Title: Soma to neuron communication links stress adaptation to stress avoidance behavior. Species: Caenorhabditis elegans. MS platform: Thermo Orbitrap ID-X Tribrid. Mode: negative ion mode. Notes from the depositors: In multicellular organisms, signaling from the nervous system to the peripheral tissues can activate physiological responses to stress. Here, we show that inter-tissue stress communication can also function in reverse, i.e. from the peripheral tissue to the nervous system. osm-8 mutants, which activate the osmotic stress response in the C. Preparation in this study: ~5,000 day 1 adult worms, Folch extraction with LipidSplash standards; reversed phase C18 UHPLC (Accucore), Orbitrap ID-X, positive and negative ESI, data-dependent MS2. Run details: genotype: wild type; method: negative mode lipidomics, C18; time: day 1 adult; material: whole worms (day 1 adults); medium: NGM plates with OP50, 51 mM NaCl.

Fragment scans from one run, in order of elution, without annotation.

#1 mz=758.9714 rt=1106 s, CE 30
m/z,intensité
303.2331,999
277.2173,313
152.9960,257
304.2364,205
305.2485,138
275.2023,116
439.2272,107
278.2217,75
306.2508,43
697.5092,41
276.2032,39
295.2656,39
454.1644,38
560.9346,36
85.9544,34
639.9422,33
567.0304,32

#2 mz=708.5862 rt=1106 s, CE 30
m/z,intensité
618.5829,999
619.5873,77
252.2342,63
501.0994,35
690.6387,32

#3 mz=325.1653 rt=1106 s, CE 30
m/z,intensité
59.0138,999
325.1689,941
51.0543,697
56.0748,627
227.2454,590

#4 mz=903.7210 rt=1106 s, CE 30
m/z,intensité
829.6768,999
168.0439,622
474.8734,384
773.2386,375
284.2791,358
322.7630,323
234.9546,317
163.9322,316
145.0904,314
149.8296,311
105.0041,302

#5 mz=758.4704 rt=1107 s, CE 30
m/z,intensité
303.2332,999
277.2178,334
152.9956,232
305.2500,205
304.2371,188
439.2260,124
275.2034,123
295.2651,67
135.8789,58
283.2657,56
616.7360,48
82.9485,47

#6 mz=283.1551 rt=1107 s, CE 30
m/z,intensité
283.1558,999
59.0139,799

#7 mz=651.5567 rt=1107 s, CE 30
m/z,intensité
603.5908,999
591.5882,709
338.3530,621
409.3900,581
337.3501,532
408.3867,525
254.2473,521
423.4065,315
309.3547,294
425.3824,277
97.0671,266
112.8524,261
189.9108,240

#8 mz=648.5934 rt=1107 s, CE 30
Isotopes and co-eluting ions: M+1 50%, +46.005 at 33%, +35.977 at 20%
m/z,intensité
618.5870,999
252.2331,196
619.5916,165
337.3461,158
445.0221,152
171.8097,132
208.1140,120

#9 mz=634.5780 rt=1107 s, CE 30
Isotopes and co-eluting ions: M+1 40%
m/z,intensité
392.3518,999
392.4012,542
366.3730,398
110.9315,334
306.3046,301
234.9237,285
304.3060,284
205.8371,270

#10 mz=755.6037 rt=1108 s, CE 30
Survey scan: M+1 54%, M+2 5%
m/z,intensité
283.2647,999
163.0609,288
429.3264,79
284.2692,66
109.0000,42
609.5850,41
379.0872,40
306.3164,39
166.9591,37

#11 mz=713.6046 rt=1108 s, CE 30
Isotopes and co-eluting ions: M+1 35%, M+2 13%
m/z,intensité
653.6284,999
102.9220,88
126.0134,84
439.2553,82
365.0517,79
107.9774,78
280.9302,77

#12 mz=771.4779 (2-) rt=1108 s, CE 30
m/z,intensité
303.2331,999
304.2364,150
439.2255,134
152.9958,125
440.2281,22
259.2425,22
